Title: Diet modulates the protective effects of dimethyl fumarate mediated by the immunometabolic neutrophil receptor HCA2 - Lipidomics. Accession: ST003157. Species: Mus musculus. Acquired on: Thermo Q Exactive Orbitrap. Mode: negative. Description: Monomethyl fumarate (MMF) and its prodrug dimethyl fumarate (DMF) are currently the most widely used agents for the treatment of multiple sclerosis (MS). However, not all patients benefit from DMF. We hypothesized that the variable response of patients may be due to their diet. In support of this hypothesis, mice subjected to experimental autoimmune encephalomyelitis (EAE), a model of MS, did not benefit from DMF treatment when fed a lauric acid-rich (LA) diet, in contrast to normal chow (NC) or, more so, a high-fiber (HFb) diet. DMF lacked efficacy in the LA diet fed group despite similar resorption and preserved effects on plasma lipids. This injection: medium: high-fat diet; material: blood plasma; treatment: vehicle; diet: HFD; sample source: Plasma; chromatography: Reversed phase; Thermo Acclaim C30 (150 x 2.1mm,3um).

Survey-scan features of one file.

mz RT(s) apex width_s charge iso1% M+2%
2414.6637 475 3.2e5 22 1 70 -
2625.5909 475 3.0e5 15 1 66 -
2556.6003 475 2.4e5 22 1 132 -
2432.6387 475 1.8e5 24 - - -
2587.5667 475 1.7e5 25 - - -
2512.6120 475 1.7e5 22 - - -
1598.0840 475 1.6e5 19 - - -
2567.6062 475 1.4e5 38 - - -
2614.5702 475 1.3e5 15 - - -
2598.5893 475 1.2e5 16 - - -
911.5345 475 1.1e5 16 - - -
1812.0815 478 6.2e5 16 1 80 45
816.5314 478 5.9e5 16 1 54 35
2446.6392 478 5.7e5 12 1 131 -
2389.6678 478 4.9e5 12 1 196 -
2514.6267 478 3.8e5 16 1 145 -
908.5632 478 3.0e5 16 1 42 -
2594.6242 478 2.8e5 23 - - -
1880.0648 478 2.6e5 22 1 76 61
2550.6392 478 2.4e5 29 - - -
2517.6311 478 2.4e5 12 - - -
767.4860 478 2.2e5 12 - - -
2524.6030 478 2.2e5 15 1 196 -
2546.5858 478 2.2e5 15 - - -
2483.6553 478 2.1e5 22 - - -
2539.6147 478 2.0e5 23 - - -
2650.5934 478 1.8e5 12 1 137 -
1765.0347 478 1.7e5 11 - - -
1680.1225 478 1.5e5 27 - - -
1040.4805 478 1.3e5 20 - - -
2569.6100 478 1.3e5 22 - - -
2663.6056 478 1.2e5 12 - - -
2541.6120 478 1.1e5 28 - - -
1948.0510 478 1.1e5 41 1 153 -
2672.5718 478 8.0e4 25 1 135 -
1801.0641 481 5.2e5 16 1 108 62
752.5229 481 4.4e5 13 1 52 -
1768.0885 481 4.3e5 16 1 115 50
843.5501 481 3.5e5 16 1 65 -
1869.0524 481 3.3e5 19 1 101 52
1689.0996 481 2.7e5 17 1 125 -
2582.6154 481 2.5e5 12 1 158 -
2572.5947 481 2.3e5 19 - - -
830.4960 481 2.2e5 14 - - -
2500.6199 481 2.1e5 29 1 53 -
2533.6194 481 1.8e5 13 - - -
2601.5937 481 1.7e5 20 - - -
972.4904 481 1.5e5 20 - - -
2719.5755 481 1.5e5 28 - - -
2591.6001 481 1.5e5 20 - - -
2575.6054 481 1.5e5 19 - - -
1596.1115 481 1.4e5 13 - - -
2658.5768 481 1.4e5 27 - - -
2642.5914 481 1.3e5 26 - - -
938.5739 481 1.3e5 17 - - -
1937.0376 481 1.3e5 19 - - -
2505.6138 481 1.3e5 12 - - -
1036.5521 481 1.2e5 14 - - -
2606.5931 481 1.2e5 30 1 122 -
2709.5647 481 1.2e5 28 - - -
1809.0242 481 9.9e4 22 - - -
1828.0727 481 8.6e4 26 - - -
2660.5862 481 8.4e4 27 - - -
1019.5097 485 7.9e5 17 1 42 -
969.4936 485 5.5e5 14 - - -
1098.5102 485 5.3e5 25 1 53 22
730.5483 485 4.7e5 14 - - -
1683.0564 485 4.6e5 22 1 100 59
1087.4960 485 4.6e5 14 1 46 -
1719.0710 485 3.9e5 20 - - -
1751.0429 485 3.6e5 22 1 86 56
968.5622 485 3.5e5 14 1 59 -
782.4984 485 3.2e5 11 - - -
1618.0872 485 2.6e5 14 - - -
1741.0351 485 2.5e5 25 - - -
1820.0389 485 2.1e5 23 - - -
880.5319 485 1.8e5 14 - - -
2465.6238 485 1.6e5 23 - - -
1044.5393 485 1.3e5 23 - - -
1155.4847 485 1.3e5 14 - - -
1887.0187 485 1.2e5 28 - - -
762.5741 488 6.4e5 14 - - -
1166.4977 488 2.8e5 19 1 55 -
823.5974 488 2.3e5 16 - - -
315.0413 488 8.4e4 17 - - -
1643.0981 492 1.8e5 25 - - -
808.5509 492 7.3e4 13 - - -
1004.5082 495 5.4e5 13 - - -
784.5506 495 4.5e5 16 1 52 -
1720.0843 495 1.4e5 29 1 63 -
1122.7084 495 1.3e5 13 - - -
1638.0960 495 1.3e5 19 - - -
581.4554 495 7.1e4 13 - - -
769.5027 497 2.5e5 12 - - -
694.4822 497 2.0e5 16 - - -
1545.0912 497 2.0e5 19 - - -
1570.1065 497 1.6e5 19 - - -
1787.0731 497 1.4e5 35 - - -
846.5297 501 5.7e5 16 1 55 -
1674.0939 501 3.2e5 16 1 107 -
